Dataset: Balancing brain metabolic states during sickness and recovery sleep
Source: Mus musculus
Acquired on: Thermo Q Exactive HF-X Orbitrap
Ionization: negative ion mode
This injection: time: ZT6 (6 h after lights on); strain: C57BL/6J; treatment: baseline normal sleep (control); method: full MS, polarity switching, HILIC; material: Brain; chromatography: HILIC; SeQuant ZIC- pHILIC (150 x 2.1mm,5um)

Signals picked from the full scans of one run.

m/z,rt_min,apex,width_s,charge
91.030,0.16,7.1e5,10,-
82.041,0.16,6.4e5,5,-
132.057,0.16,5.9e5,8,-
136.051,0.16,5.1e5,7,-
163.062,0.16,4.9e5,9,-
145.052,0.16,4.8e5,5,-
111.056,0.16,4.1e5,7,-
110.036,0.16,3.9e5,7,-
133.052,0.16,3.6e5,3,-
121.052,0.16,3.5e5,5,-
81.046,0.16,2.9e5,5,-
122.036,0.16,2.9e5,8,-
138.067,0.16,2.5e5,8,-
147.068,0.16,2.2e5,10,-
68.014,0.16,2.1e5,8,-
175.062,0.16,2.0e5,11,-
186.078,0.16,2.0e5,10,-
162.067,0.16,1.8e5,5,-
131.036,0.16,1.8e5,15,-
157.052,0.16,1.8e5,11,-
159.068,0.16,1.7e5,9,-
134.072,0.16,1.6e5,22,-
149.047,0.16,1.4e5,18,-
108.057,0.16,1.3e5,9,-
84.009,0.24,1.3e6,25,-
101.061,0.26,3.8e6,9,-
174.956,0.30,2.0e5,23,-
106.041,0.34,3.0e6,7,-
73.029,0.34,2.1e6,9,-
87.045,0.39,3.4e6,14,-
171.139,0.39,1.5e6,8,-
93.034,0.41,3.6e6,17,-
219.175,0.41,2.7e6,51,-
135.945,0.43,1.0e6,8,-
93.001,0.43,6.2e5,25,-
170.997,0.45,5.1e5,6,-
166.993,0.47,8.8e5,42,1
174.956,0.49,1.5e5,5,-
174.956,0.58,1.6e5,25,-
93.034,0.66,3.6e6,19,-
87.045,0.66,3.5e6,25,-
123.021,0.66,4.3e5,9,-
84.009,0.68,1.1e6,41,-
107.036,0.76,9.2e5,8,-
121.052,0.76,4.9e5,7,-
147.067,0.76,2.5e5,8,-
122.036,0.76,2.4e5,9,-
175.062,0.76,2.0e5,10,-
131.036,0.76,1.9e5,8,-
159.068,0.76,1.7e5,16,-
173.083,0.76,1.5e5,6,-
135.067,0.76,1.4e5,15,-
108.020,0.76,1.4e5,11,-
189.078,0.76,1.3e5,11,-
132.056,0.77,7.2e5,7,-
145.052,0.77,4.3e5,8,-
136.051,0.77,4.0e5,9,-
163.062,0.77,4.0e5,7,-
133.052,0.77,3.8e5,9,-
148.051,0.77,3.8e5,7,-
82.041,0.77,3.2e5,9,-
134.036,0.77,3.1e5,9,-
124.051,0.77,2.7e5,29,-
150.067,0.77,2.5e5,9,-
186.078,0.77,1.9e5,16,-
162.067,0.77,1.8e5,9,-
171.067,0.77,1.8e5,9,-
177.078,0.77,1.7e5,8,-
138.067,0.77,1.6e5,9,-
134.072,0.77,1.4e5,8,-
81.046,0.77,1.4e5,10,-
144.056,0.77,1.4e5,10,-
118.041,0.79,2.4e5,8,-
109.041,0.81,1.3e6,8,-
91.030,0.81,7.1e5,7,-
120.057,0.81,5.0e5,7,-
130.041,0.81,4.0e5,7,-
105.046,0.81,3.7e5,7,-
107.044,0.81,3.5e5,7,-
110.036,0.81,2.8e5,7,-
157.052,0.81,2.5e5,13,-
107.025,0.81,1.7e5,10,-
146.072,0.81,1.6e5,7,-
73.029,0.87,2.1e6,27,-
95.980,0.87,4.1e5,14,-
93.034,0.89,3.2e6,6,-
123.021,0.91,4.5e5,14,-
166.993,0.96,8.6e5,15,-
145.052,1.02,2.2e5,5,-
107.044,1.02,2.1e5,5,-
147.067,1.02,1.5e5,5,-
121.029,1.10,3.7e6,7,-
91.030,1.12,3.8e5,7,-
133.052,1.12,1.8e5,7,-
162.067,1.12,1.3e5,6,-
147.067,1.12,1.3e5,11,-
163.062,1.14,2.1e5,28,-
145.052,1.14,2.0e5,10,-
174.956,1.14,1.9e5,8,-
93.034,1.19,3.4e6,6,-
166.051,1.19,1.7e5,7,-
473.282,1.23,1.3e6,9,1
534.984,1.25,3.7e6,15,1
339.200,1.25,3.4e6,9,1
506.989,1.25,2.3e6,16,1
442.993,1.25,2.1e6,14,1
293.179,1.25,1.3e6,8,1
412.983,1.25,6.0e5,12,-
421.226,1.25,3.1e5,12,1
143.108,1.27,3.2e6,23,-
297.153,1.27,2.6e6,9,1
513.275,1.27,2.4e6,9,1
309.174,1.27,2.5e5,9,-
511.259,1.27,2.4e5,9,-
369.301,1.29,8.7e5,11,1
467.314,1.29,7.6e5,10,1
549.320,1.29,6.9e5,10,1
691.279,1.29,3.3e5,9,1
535.266,1.29,2.7e5,10,1
378.232,1.29,1.4e5,7,-
530.993,1.29,1.3e5,8,-
87.045,1.31,3.6e6,24,-
281.248,1.31,2.6e6,12,1
447.134,1.31,7.4e5,7,1
123.021,1.31,3.5e5,4,-
647.333,1.31,2.1e5,7,-
583.360,1.31,1.3e5,5,-
138.019,1.33,3.3e6,8,-
143.108,1.33,3.2e6,4,-
227.202,1.33,2.2e6,20,1
248.080,1.33,1.0e6,9,2
112.985,1.33,7.6e5,20,-
303.233,1.33,2.7e5,10,1
440.997,1.33,1.9e5,10,-
499.221,1.33,1.5e5,8,-
277.181,1.34,3.5e6,11,1
293.175,1.34,1.1e6,9,-
255.239,1.34,4.2e5,7,-
269.212,1.34,2.1e5,8,-
241.072,1.34,2.1e5,9,-
309.170,1.36,4.3e5,8,-
269.139,1.36,4.0e5,9,-
717.410,1.36,3.1e5,8,-
279.233,1.36,3.1e5,23,-
200.174,1.36,2.8e5,6,-
284.258,1.36,2.3e5,7,-
271.228,1.36,1.4e5,7,-
711.423,1.38,3.3e6,9,1
219.175,1.38,2.8e6,37,-
77.383,1.38,7.8e5,8,-
77.384,1.38,5.4e5,12,-
655.422,1.38,5.0e5,6,-
173.861,1.38,4.5e5,13,-
123.902,1.38,2.9e5,6,-
77.271,1.40,2.1e6,8,-
77.272,1.40,1.2e6,8,-
693.412,1.40,9.7e5,9,1
173.858,1.40,6.2e5,9,-
697.292,1.40,5.2e5,9,1
727.418,1.40,5.1e5,10,1
221.155,1.40,2.9e5,9,-
166.040,1.40,2.4e5,4,-
283.249,1.42,1.7e6,17,-
171.139,1.42,1.7e6,93,-
165.041,1.42,1.6e6,12,-
223.028,1.42,8.8e5,14,-
367.357,1.42,6.4e5,14,-
417.239,1.42,5.1e5,9,-
313.078,1.42,3.9e5,9,-
174.109,1.42,2.7e5,7,-
239.059,1.44,1.1e6,12,-
283.234,1.44,1.0e6,6,-
512.299,1.44,3.1e5,16,-
325.311,1.44,2.6e5,6,-
286.271,1.46,8.1e5,13,-
297.280,1.46,7.9e5,14,-
166.051,1.46,3.4e5,38,-
183.081,1.46,3.1e5,17,-
339.326,1.47,2.1e6,13,1
284.658,1.47,1.3e6,11,-
281.881,1.47,1.3e6,12,-
417.322,1.47,7.6e5,12,-
298.246,1.47,6.6e5,16,-
451.245,1.47,5.4e5,10,-
270.207,1.47,3.5e5,16,-
71.319,1.47,3.0e5,14,-
655.360,1.47,2.8e5,12,-
104.825,1.47,2.5e5,11,-
71.068,1.49,2.2e6,17,-
71.068,1.49,1.9e6,17,-
485.280,1.49,1.9e6,14,1
395.243,1.49,4.7e5,18,-
418.317,1.49,4.1e5,10,-
172.142,1.49,3.5e5,12,-
238.971,1.49,3.4e5,13,-
104.824,1.49,2.8e5,14,-
112.327,1.49,2.1e5,14,-
715.610,1.51,1.6e6,16,1
457.187,1.51,1.5e6,9,1
283.238,1.51,1.4e6,10,-
329.269,1.51,1.3e6,17,-
284.227,1.51,1.2e6,16,-
186.113,1.51,1.1e6,14,-
255.240,1.51,9.5e5,10,-
241.217,1.51,7.8e5,31,-
310.311,1.51,7.7e5,16,-
373.296,1.51,7.3e5,6,-
373.259,1.51,6.7e5,11,-
722.599,1.51,5.4e5,20,-
723.595,1.53,2.4e6,16,1
314.270,1.53,2.2e6,16,-
97.029,1.53,1.7e6,10,-
771.506,1.53,1.6e6,11,1
285.126,1.53,1.4e6,8,-
344.280,1.53,1.4e6,14,-
145.050,1.53,1.1e6,18,-
255.241,1.53,1.1e6,14,-
205.160,1.53,1.1e6,18,-
219.103,1.53,9.6e5,18,1
255.267,1.53,9.4e5,18,-
403.306,1.53,8.0e5,17,-
299.278,1.53,7.7e5,8,-
189.092,1.53,7.6e5,18,-
188.093,1.53,5.7e5,16,-
371.280,1.53,5.7e5,14,-
375.311,1.53,5.1e5,10,-
163.076,1.53,4.6e5,7,-
213.186,1.53,3.9e5,28,-
191.071,1.53,3.8e5,13,-
135.971,1.53,2.8e5,9,-
297.243,1.55,2.8e6,17,-
298.275,1.55,2.2e6,13,-
70.571,1.55,1.4e6,19,-
70.572,1.55,1.3e6,19,-
299.258,1.55,1.2e6,17,-
283.349,1.55,9.4e5,18,-
255.226,1.55,9.2e5,19,-
326.270,1.55,8.5e5,14,-
310.238,1.55,5.5e5,16,-
127.040,1.55,4.9e5,22,-
695.564,1.55,4.6e5,16,-
109.029,1.55,3.9e5,9,-
779.492,1.55,3.8e5,18,-
87.009,1.55,3.0e5,10,-
71.319,1.55,2.7e5,12,-
280.265,1.57,2.0e6,13,-
312.254,1.57,1.0e6,18,-
226.181,1.57,6.9e5,16,-
279.164,1.57,5.4e5,20,-
315.273,1.59,5.5e5,13,-
268.264,1.59,5.2e5,16,-
134.069,1.59,5.1e5,16,-
482.216,1.59,3.8e5,7,-
396.278,1.59,3.5e5,16,-
193.087,1.59,2.2e5,13,-
70.822,1.59,1.7e5,9,-
123.021,1.60,9.0e5,27,-
336.327,1.60,3.7e5,14,-
149.061,1.60,3.6e5,20,-
240.197,1.60,2.4e5,9,-
206.163,1.60,1.9e5,12,-
87.045,1.62,3.4e6,8,-
163.113,1.62,5.1e5,11,-
268.228,1.62,3.0e5,16,-
185.028,1.62,2.5e5,10,-
345.284,1.62,2.5e5,12,-
212.165,1.62,2.3e5,8,-
283.343,1.62,2.2e5,7,-
112.985,1.64,1.9e6,18,-
255.242,1.64,5.6e5,7,-
213.092,1.64,1.9e5,9,-
393.167,1.64,1.7e5,11,-
284.277,1.66,6.8e5,12,-
241.084,1.66,3.2e5,9,-
185.082,1.66,3.0e5,18,-
183.103,1.66,2.3e5,7,-
125.097,1.66,1.8e5,20,-
143.108,1.68,2.9e6,4,-
106.041,1.68,2.7e6,4,-
228.160,1.68,5.3e5,6,-
155.071,1.68,3.1e5,22,-
264.160,1.68,2.7e5,26,-
261.150,1.68,2.7e5,6,-
238.108,1.68,1.8e5,16,-
330.265,1.70,3.0e5,11,-
177.092,1.70,2.2e5,19,-
375.311,1.70,2.2e5,9,-
309.174,1.70,1.9e5,11,-
478.294,1.70,1.7e5,10,-
138.019,1.72,3.2e6,22,-
300.181,1.72,2.9e6,8,1
99.009,1.72,3.3e5,13,-
80.965,1.72,2.6e5,30,-
310.179,1.72,2.2e5,6,-
131.071,1.72,1.9e5,18,-
170.119,1.72,1.8e5,7,-
353.200,1.72,1.7e5,10,-
70.818,1.73,3.1e6,7,-
283.230,1.73,6.3e5,11,-
283.180,1.73,2.8e5,11,-
235.097,1.73,1.6e5,4,-
418.244,1.75,3.5e5,8,-
403.020,1.75,2.4e5,4,-
201.077,1.75,1.9e5,18,-
213.964,1.75,1.8e5,7,-
116.934,1.75,1.5e5,6,-
167.053,1.75,1.5e5,10,-
143.108,1.77,3.3e6,17,-
254.116,1.77,1.9e6,6,-
214.145,1.77,5.0e5,4,-
252.101,1.77,3.7e5,4,-
111.056,1.77,1.6e5,10,-
82.030,1.77,1.5e5,11,-
88.988,1.77,1.3e5,25,-
135.045,1.79,9.5e5,6,-
236.106,1.79,7.4e5,4,-
74.991,1.79,2.3e5,24,-
114.936,1.79,2.2e5,12,-
199.061,1.79,1.6e5,11,-
141.056,1.79,1.6e5,21,-
199.134,1.79,1.5e5,12,-
73.029,1.81,2.8e6,58,-
132.057,1.81,2.5e6,7,-
121.052,1.81,2.0e6,6,-
163.062,1.81,1.8e6,4,-
109.041,1.81,1.7e6,4,-
186.113,1.81,1.3e6,4,-
145.052,1.81,1.2e6,7,-
148.052,1.81,1.2e6,8,-
117.056,1.81,1.1e6,4,-
133.052,1.81,9.3e5,8,-
136.051,1.81,9.2e5,7,-
134.036,1.81,8.5e5,9,-
122.036,1.81,8.0e5,8,-
177.078,1.81,7.7e5,7,-
118.041,1.81,7.7e5,9,-
150.067,1.81,7.0e5,8,-
175.062,1.81,6.9e5,3,-
120.057,1.81,6.7e5,6,-
147.068,1.81,6.5e5,7,-
82.041,1.81,6.4e5,6,-
91.030,1.81,6.4e5,8,-
172.134,1.81,6.3e5,3,-
170.082,1.81,6.3e5,4,-
156.067,1.81,6.2e5,7,-
143.035,1.81,5.9e5,4,-
92.025,1.81,5.9e5,4,-
201.113,1.81,5.9e5,3,-
137.035,1.81,5.7e5,4,-
130.041,1.81,5.6e5,7,-
194.049,1.81,5.5e5,3,-
124.051,1.81,5.4e5,8,-
226.108,1.81,5.3e5,4,-
297.134,1.81,5.2e5,4,-
162.067,1.81,4.8e5,9,-
173.083,1.81,4.6e5,8,-
108.020,1.81,4.2e5,7,-
316.140,1.81,4.1e5,4,-
111.020,1.81,3.6e5,13,-
138.067,1.81,3.4e5,8,-
105.046,1.81,3.4e5,10,-
95.025,1.81,3.2e5,10,-
166.062,1.81,3.1e5,7,-
164.083,1.81,3.0e5,4,-
122.072,1.81,3.0e5,9,-
110.036,1.81,3.0e5,7,-
160.063,1.81,2.9e5,7,-
125.035,1.81,2.8e5,6,-
157.050,1.81,2.6e5,24,-
216.089,1.81,2.6e5,3,-
199.097,1.81,2.5e5,7,-
140.046,1.81,2.5e5,7,-
127.051,1.81,2.4e5,9,-
126.031,1.81,2.3e5,11,-
81.046,1.81,2.3e5,7,-
245.103,1.81,2.1e5,6,-
113.035,1.81,2.0e5,12,-
115.003,1.81,2.0e5,25,-
97.041,1.81,1.9e5,12,-
231.087,1.81,1.8e5,6,-
185.045,1.81,1.8e5,8,-
139.051,1.81,1.7e5,6,-
114.019,1.81,1.5e5,10,-
217.072,1.81,1.5e5,3,-
99.020,1.81,1.3e5,10,-
224.093,1.81,1.3e5,7,-
116.072,1.81,1.3e5,21,-
102.020,1.81,1.3e5,27,-
96.970,1.83,1.4e6,53,-
123.056,1.83,1.3e6,4,-
244.119,1.83,8.5e5,11,-
202.039,1.83,7.3e5,3,-
133.992,1.83,5.4e5,4,-
150.004,1.83,5.0e5,7,-
312.145,1.83,4.2e5,4,-
173.045,1.83,3.8e5,7,-
402.177,1.83,2.8e5,5,-
93.045,1.83,2.6e5,5,-
139.016,1.83,2.6e5,6,-
187.061,1.83,2.6e5,16,-
